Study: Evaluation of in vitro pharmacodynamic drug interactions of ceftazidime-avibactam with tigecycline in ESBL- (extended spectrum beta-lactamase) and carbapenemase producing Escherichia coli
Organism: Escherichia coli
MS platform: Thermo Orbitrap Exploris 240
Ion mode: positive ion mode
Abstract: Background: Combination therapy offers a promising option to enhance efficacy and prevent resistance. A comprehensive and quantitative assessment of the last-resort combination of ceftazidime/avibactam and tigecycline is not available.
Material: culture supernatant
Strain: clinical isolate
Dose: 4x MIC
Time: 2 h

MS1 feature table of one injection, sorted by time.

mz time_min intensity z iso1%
463.216 7.18 1.0e6 1 20
356.145 7.18 1.0e6 - -
513.281 7.19 3.4e6 1 31
143.118 7.19 3.3e6 1 4
313.121 7.19 1.2e6 - -
523.239 7.21 1.5e6 - -
171.113 7.21 1.4e6 - -
321.168 7.21 9.9e5 - -
280.131 7.22 2.5e6 - -
120.065 7.22 1.1e6 - -
71.068 7.22 9.0e5 - -
60.044 7.22 6.3e5 - -
557.260 7.24 5.6e6 1 29
70.064 7.24 3.4e6 - -
220.131 7.24 1.2e6 - -
622.307 7.24 9.0e5 - -
69.784 7.24 8.3e5 - -
301.115 7.24 7.5e5 - -
60.043 7.24 6.5e5 - -
345.129 7.24 6.3e5 - -
568.297 7.25 1.1e6 1 32
571.417 7.27 2.5e6 1 30
607.308 7.27 7.2e5 - -
329.182 7.29 6.4e6 1 16
447.245 7.29 4.6e6 1 19
692.360 7.29 2.5e6 1 38
527.282 7.29 1.4e6 - -
219.138 7.30 2.7e6 - -
251.114 7.30 1.8e6 - -
260.160 7.30 1.7e6 - -
357.213 7.30 1.5e6 - -
219.142 7.30 1.3e6 - -
400.219 7.30 1.2e6 1 17
69.070 7.30 1.1e6 - -
305.113 7.30 1.0e6 - -
360.155 7.30 9.2e5 - -
276.134 7.30 7.2e5 - -
626.350 7.32 2.9e6 1 26
219.127 7.32 1.2e6 - -
302.171 7.32 1.1e6 - -
468.281 7.32 9.2e5 1 34
404.226 7.32 8.8e5 - -
285.101 7.32 8.7e5 - -
291.155 7.32 7.8e5 - -
795.471 7.32 7.4e5 - -
685.423 7.32 6.4e5 - -
594.360 7.32 6.2e5 - -
478.287 7.32 5.8e5 - -
304.186 7.32 5.6e5 - -
272.197 7.33 4.9e6 1 17
613.366 7.33 2.2e6 1 24
452.190 7.33 2.0e6 1 24
304.169 7.33 1.4e6 1 13
383.241 7.33 7.5e5 - -
74.060 7.33 6.6e5 - -
338.171 7.35 3.3e6 1 20
428.214 7.35 2.2e6 1 18
303.202 7.35 9.5e5 - -
385.219 7.35 9.3e5 1 18
410.203 7.36 1.9e6 1 22
283.126 7.36 1.4e6 - -
173.092 7.36 1.4e6 - -
331.209 7.36 1.0e6 - -
175.090 7.36 9.9e5 - -
274.176 7.36 8.0e5 - -
353.182 7.36 6.5e5 - -
409.172 7.38 3.2e6 1 22
373.208 7.38 8.4e5 - -
330.059 7.39 2.6e6 - -
526.323 7.39 1.7e6 1 33
225.123 7.39 9.7e5 - -
365.182 7.39 7.9e5 1 24
500.355 7.39 7.7e5 - -
192.087 7.41 5.7e6 - -
471.256 7.41 2.9e6 1 22
197.128 7.41 2.4e6 1 18
242.150 7.41 8.7e5 - -
404.179 7.41 8.0e5 1 18
475.240 7.41 7.7e5 - -
461.260 7.41 7.1e5 - -
499.214 7.41 5.9e5 - -
401.287 7.43 2.6e6 1 21
371.229 7.43 2.2e6 1 17
387.139 7.43 1.3e6 1 17
612.334 7.43 9.5e5 1 28
452.213 7.43 7.2e5 - -
550.308 7.43 6.5e5 - -
460.313 7.44 4.2e6 1 27
74.060 7.44 1.5e6 - -
313.121 7.44 1.2e6 - -
502.287 7.44 7.8e5 - -
440.214 7.44 7.2e5 - -
339.174 7.44 5.8e5 - -
489.302 7.46 2.5e6 - -
312.153 7.46 2.5e6 - -
143.081 7.46 1.6e6 - -
299.100 7.46 1.2e6 - -
119.049 7.46 9.8e5 - -
271.153 7.46 9.8e5 - -
454.302 7.46 9.1e5 - -
367.217 7.46 7.6e5 - -
154.086 7.46 6.3e5 - -
201.123 7.47 7.1e6 1 9
581.328 7.47 4.7e6 1 34
376.127 7.47 2.7e6 - -
400.208 7.47 2.4e6 1 23
509.211 7.47 2.2e6 1 16
285.101 7.47 9.5e5 - -
219.127 7.47 8.0e5 - -
291.074 7.47 8.0e5 - -
241.116 7.47 7.7e5 - -
275.139 7.47 6.5e5 - -
171.074 7.47 6.4e5 - -
438.174 7.47 6.1e5 - -
201.143 7.49 5.7e6 1 4
452.190 7.49 3.8e6 1 21
366.082 7.49 2.1e6 - -
74.060 7.49 1.8e6 - -
433.219 7.49 1.6e6 1 23
404.169 7.49 1.1e6 1 16
373.281 7.49 9.1e5 - -
565.237 7.49 6.6e5 - -
293.163 7.49 5.9e5 - -
507.211 7.49 5.7e5 - -
411.236 7.49 5.7e5 - -
513.172 7.50 4.1e6 - -
346.197 7.50 2.2e6 1 16
90.055 7.50 2.0e6 - -
483.161 7.50 1.3e6 - -
551.128 7.52 6.0e6 1 20
295.045 7.52 5.6e6 1 11
147.044 7.52 1.8e6 1 14
490.146 7.52 9.3e5 1 22
183.084 7.53 6.8e6 1 4
136.076 7.53 6.5e6 1 9
323.057 7.53 3.0e6 1 10
188.101 7.53 2.7e6 - -
123.044 7.53 1.7e6 1 9
210.064 7.53 1.0e6 - -
171.075 7.53 6.6e5 - -
514.075 7.53 6.2e5 - -
420.153 7.55 4.5e6 1 18
333.085 7.55 2.1e6 1 19
440.166 7.55 1.7e6 1 21
284.100 7.55 1.2e6 - -
62.060 7.55 8.3e5 - -
371.041 7.55 7.3e5 - -
382.137 7.56 4.3e6 1 15
259.092 7.56 2.1e6 1 11
555.133 7.56 1.4e6 1 19
458.109 7.56 1.1e6 1 23
517.177 7.56 9.2e5 1 21
420.093 7.56 8.5e5 - -
297.048 7.56 7.3e5 - -
593.089 7.56 6.9e5 - -
335.004 7.58 5.1e6 1 12
104.070 7.58 4.0e6 1 4
372.960 7.58 1.7e6 1 8
329.030 7.58 6.3e5 - -
87.044 7.59 1.2e6 - -
86.060 7.59 1.1e6 - -
608.280 7.59 6.4e5 1 26
570.324 7.61 1.8e6 1 28
239.154 7.61 1.4e6 - -
400.201 7.61 1.1e6 1 20
122.924 7.61 8.4e5 - -
435.271 7.63 6.5e6 1 20
407.265 7.63 5.4e6 1 21
281.101 7.63 4.7e6 1 12
270.156 7.63 4.6e6 1 11
292.117 7.63 3.0e6 - -
120.081 7.63 2.0e6 - -
164.092 7.63 1.3e6 - -
445.221 7.63 1.3e6 1 22
382.245 7.63 1.1e6 1 21
304.117 7.63 1.1e6 - -
473.227 7.63 1.0e6 1 17
146.081 7.63 8.4e5 - -
254.161 7.63 8.1e5 - -
379.007 7.63 7.4e5 - -
219.137 7.63 6.2e5 - -
358.197 7.63 6.1e5 - -
551.128 7.63 5.8e5 - -
265.035 7.64 1.7e6 1 8
338.171 7.66 8.0e5 1 24
411.236 7.67 8.9e5 - -
313.163 7.67 6.4e5 - -
376.127 7.67 6.2e5 - -
275.207 7.69 3.5e6 1 12
509.211 7.69 2.6e6 1 21
404.169 7.69 1.7e6 - -
433.219 7.69 9.9e5 1 19
225.171 7.69 8.4e5 - -
592.248 7.69 8.2e5 - -
521.248 7.69 7.0e5 - -
284.100 7.69 6.4e5 - -
317.089 7.69 6.1e5 - -
650.290 7.69 6.1e5 - -
366.213 7.70 7.3e6 1 20
233.149 7.70 6.9e6 1 10
289.062 7.70 3.7e6 - -
454.302 7.70 2.1e6 1 20
420.153 7.70 1.9e6 1 17
500.355 7.70 1.5e6 1 19
328.127 7.70 1.1e6 1 15
471.256 7.70 1.0e6 1 18
371.229 7.70 6.6e5 - -
303.202 7.72 2.6e6 1 13
571.265 7.72 1.9e6 1 24
427.255 7.72 1.0e6 1 29
190.053 7.72 8.0e5 - -
589.366 7.72 6.2e5 1 27
447.245 7.73 1.5e6 1 16
434.192 7.73 7.3e5 - -
74.060 7.73 6.9e5 - -
373.208 7.73 6.4e5 - -
398.203 7.73 5.9e5 - -
290.171 7.75 2.2e6 1 12
554.292 7.75 1.3e6 - -
116.068 7.75 7.0e5 - -
225.098 7.76 5.6e6 1 9
173.128 7.76 3.1e6 1 8
201.123 7.76 2.2e6 1 8
555.386 7.78 1.2e6 - -
300.203 7.78 1.2e6 - -
143.081 7.78 1.1e6 - -
277.085 7.78 1.1e6 - -
215.127 7.78 1.0e6 - -
150.058 7.79 7.3e6 - -
272.197 7.79 2.7e6 1 15
400.208 7.79 2.5e6 1 23
120.081 7.79 2.2e6 - -
199.108 7.79 1.2e6 1 13
173.092 7.79 9.4e5 - -
259.153 7.81 1.0e6 - -
740.393 7.81 6.6e5 - -
304.186 7.81 5.6e5 - -
359.265 7.82 2.5e6 1 20
246.145 7.82 1.7e6 1 9
129.102 7.82 7.8e5 - -
157.097 7.82 7.0e5 - -
570.324 7.84 3.7e6 1 29
405.213 7.84 3.6e6 1 23
364.198 7.84 1.7e6 1 18
424.208 7.84 7.5e5 1 29
230.150 7.86 4.9e6 1 10
341.182 7.86 2.5e6 1 18
271.153 7.86 6.2e5 - -
222.076 7.87 3.1e6 1 13
302.171 7.87 1.7e6 1 14
721.387 7.87 7.3e5 1 47
412.182 7.89 7.9e5 1 17
409.172 7.89 6.0e5 - -
483.292 7.90 5.7e6 1 25
428.214 7.90 3.9e6 1 18
778.408 7.90 8.1e5 1 46
344.254 7.90 7.5e5 - -
398.168 7.90 6.6e5 1 18
342.238 7.90 6.2e5 - -
462.198 7.92 1.2e6 1 25
546.313 7.92 1.1e6 1 33
227.655 7.92 1.0e6 - -
260.160 7.92 1.0e6 1 11
213.160 7.92 1.0e6 1 10
305.134 7.92 9.3e5 1 12
719.417 7.92 9.2e5 1 43
148.097 7.92 7.0e5 - -
352.153 7.92 6.4e5 - -
461.260 7.92 5.6e5 - -
143.118 7.93 8.1e5 - -
440.214 7.93 7.3e5 1 27
120.081 7.95 2.0e6 - -
598.330 7.95 1.0e6 1 32
879.455 7.96 1.4e6 1 42
378.170 7.96 5.8e5 - -
277.118 7.98 3.3e6 1 14
357.213 7.98 2.7e6 1 20
535.250 7.98 1.7e6 - -
320.181 7.98 1.2e6 1 13
674.350 7.98 6.6e5 1 39
129.102 8.00 1.6e6 - -
424.208 8.00 1.5e6 1 20
447.245 8.00 6.0e5 - -
332.181 8.00 5.7e5 - -
344.181 8.01 3.9e6 1 15
344.145 8.01 6.3e5 - -
217.082 8.03 4.6e6 - -
385.124 8.03 3.1e6 1 21
341.134 8.03 1.6e6 - -
338.050 8.04 9.5e5 - -
713.066 8.04 9.5e5 1 8
285.047 8.04 8.2e5 - -
711.069 8.04 7.0e5 - -
340.047 8.07 7.2e5 - -
201.123 8.09 1.5e6 1 8
74.060 8.09 9.8e5 - -
186.124 8.10 1.4e6 - -
292.129 8.10 7.9e5 1 14
305.134 8.12 4.7e6 1 13
182.048 8.12 6.2e5 - -
277.085 8.13 3.8e6 1 10
182.081 8.13 3.7e6 - -
130.050 8.13 2.9e6 1 6
253.118 8.13 2.4e6 - -
229.118 8.13 8.5e5 - -
118.086 8.15 6.3e6 - -
166.086 8.15 5.4e6 - -
258.108 8.15 1.5e6 1 15
185.092 8.15 1.3e6 - -
359.265 8.15 1.1e6 1 20
211.144 8.15 7.3e5 1 14
241.155 8.15 5.7e5 - -
257.149 8.16 2.4e6 1 13
265.154 8.16 9.7e5 1 18
400.207 8.16 8.6e5 1 23
225.123 8.16 7.8e5 1 18
447.244 8.16 6.3e5 - -
205.064 8.16 6.2e5 - -
269.161 8.18 6.9e6 1 12
72.081 8.18 5.7e6 - -
174.087 8.18 3.5e6 1 7
230.150 8.18 3.3e6 1 12
130.050 8.18 2.7e6 - -
249.090 8.18 1.7e6 1 12
169.097 8.18 1.5e6 - -
401.287 8.18 1.4e6 1 25
267.108 8.18 1.4e6 - -
148.060 8.18 1.1e6 - -
531.277 8.18 1.1e6 1 20
336.159 8.18 1.1e6 - -
146.081 8.18 1.1e6 - -
320.181 8.18 9.9e5 - -
213.087 8.18 9.8e5 1 8
199.108 8.18 8.6e5 - -
322.139 8.18 7.4e5 - -
462.198 8.18 7.1e5 - -
281.149 8.18 6.5e5 1 13
582.287 8.18 6.4e5 - -
127.050 8.18 6.3e5 - -
247.111 8.18 6.1e5 - -
207.080 8.18 6.0e5 - -
291.134 8.18 5.9e5 1 18
527.282 8.18 5.6e5 - -
410.203 8.19 1.1e6 - -
291.097 8.19 1.1e6 - -
171.076 8.19 8.4e5 - -
283.126 8.21 7.8e5 - -
82.945 8.22 5.2e6 - -
184.980 8.22 2.4e6 - -
297.189 8.22 1.3e6 - -
299.960 8.22 1.3e6 - -
242.938 8.22 1.0e6 - -
279.131 8.22 9.3e5 - -
263.098 8.22 7.6e5 - -
233.087 8.22 6.6e5 - -
174.014 8.24 5.3e6 1 7
252.967 8.24 1.5e6 - -
242.001 8.24 7.1e5 - -
750.792 8.26 1.4e6 1 14
616.814 8.26 1.4e6 1 10
284.910 8.26 1.0e6 - -
818.779 8.26 8.9e5 1 26
886.766 8.26 5.7e5 1 26
634.875 8.27 7.3e6 1 10
556.859 8.27 6.9e6 1 9
352.897 8.27 6.6e6 - -
624.846 8.27 5.4e6 1 9
702.862 8.27 5.2e6 1 11
692.834 8.27 4.1e6 1 12
770.850 8.27 3.2e6 1 13
760.821 8.27 3.2e6 1 15
838.837 8.27 2.1e6 1 16
828.808 8.27 2.0e6 1 19
682.805 8.27 1.7e6 1 12
162.050 8.27 1.4e6 - -
896.795 8.27 6.4e5 - -
134.019 8.27 6.3e5 - -
160.034 8.29 3.8e6 1 8
294.939 8.29 3.0e6 1 5
354.894 8.29 2.2e6 1 5
64.016 8.29 9.5e5 - -
312.040 8.29 6.7e5 - -
298.025 8.29 6.3e5 - -
210.050 8.29 6.2e5 - -
176.066 8.30 1.9e6 1 7
296.009 8.30 1.5e6 - -
194.022 8.30 5.8e5 - -
166.086 8.32 2.4e6 - -
614.818 8.32 2.2e6 1 10
684.802 8.32 1.2e6 - -
122.081 8.33 5.7e6 - -
478.843 8.33 3.3e6 1 5
546.830 8.33 2.7e6 1 7
327.090 8.33 2.7e6 1 12
395.078 8.33 1.8e6 1 19
463.065 8.33 1.1e6 - -
672.776 8.33 9.6e5 - -
674.773 8.33 8.8e5 - -
740.763 8.33 8.4e5 - -
373.096 8.33 8.4e5 - -
